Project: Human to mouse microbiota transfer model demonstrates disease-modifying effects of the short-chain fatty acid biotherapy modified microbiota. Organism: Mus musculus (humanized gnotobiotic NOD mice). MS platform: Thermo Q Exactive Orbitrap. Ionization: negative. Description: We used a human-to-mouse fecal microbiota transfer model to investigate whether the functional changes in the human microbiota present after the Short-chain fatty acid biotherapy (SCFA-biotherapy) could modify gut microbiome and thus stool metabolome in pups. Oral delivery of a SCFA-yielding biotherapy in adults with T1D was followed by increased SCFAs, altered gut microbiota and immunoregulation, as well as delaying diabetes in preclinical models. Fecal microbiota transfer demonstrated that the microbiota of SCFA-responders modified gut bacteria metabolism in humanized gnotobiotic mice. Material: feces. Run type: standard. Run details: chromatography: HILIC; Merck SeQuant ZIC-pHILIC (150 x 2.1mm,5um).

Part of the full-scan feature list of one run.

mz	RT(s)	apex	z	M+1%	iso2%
684.739	1020	3.0e4	-	-	-
412.824	1020	2.9e4	-	-	-
96.985	1021	4.0e4	-	-	-
480.797	1021	4.0e4	-	-	-
386.839	1021	3.6e4	-	-	-
450.842	1021	3.5e4	-	-	-
162.948	1022	4.4e4	-	-	-
550.781	1022	3.1e4	-	-	-
510.773	1023	5.4e4	-	-	-
421.821	1023	3.2e4	-	-	-
519.796	1023	3.2e4	-	-	-
156.952	1023	3.0e4	-	-	-
292.397	1025	3.3e4	-	-	-
427.815	1025	3.2e4	-	-	-
616.737	1027	3.8e4	-	-	-
734.725	1027	3.1e4	-	-	-
100.978	1027	3.1e4	-	-	-
517.796	1027	3.1e4	-	-	-
438.809	1027	3.1e4	-	-	-
94.974	1027	2.9e4	-	-	-
172.917	1028	1.2e5	-	-	-
472.807	1028	7.1e4	-	-	-
578.773	1028	5.5e4	-	-	-
638.728	1028	4.1e4	-	-	-
517.800	1028	4.0e4	-	-	-
94.992	1028	3.9e4	-	-	-
94.971	1028	3.7e4	-	-	-
100.998	1028	3.1e4	-	-	-
614.764	1028	2.9e4	-	-	-
296.873	1029	9.1e4	-	-	-
570.784	1029	3.9e4	-	-	-
581.781	1029	3.5e4	-	-	-
603.771	1029	3.2e4	-	-	-
491.790	1029	3.1e4	-	-	-
402.838	1030	1.1e5	-	-	-
508.803	1030	5.7e4	-	-	-
259.022	1030	4.7e4	-	-	-
178.934	1030	4.2e4	-	-	-
363.860	1030	3.6e4	-	-	-
650.736	1030	3.2e4	-	-	-
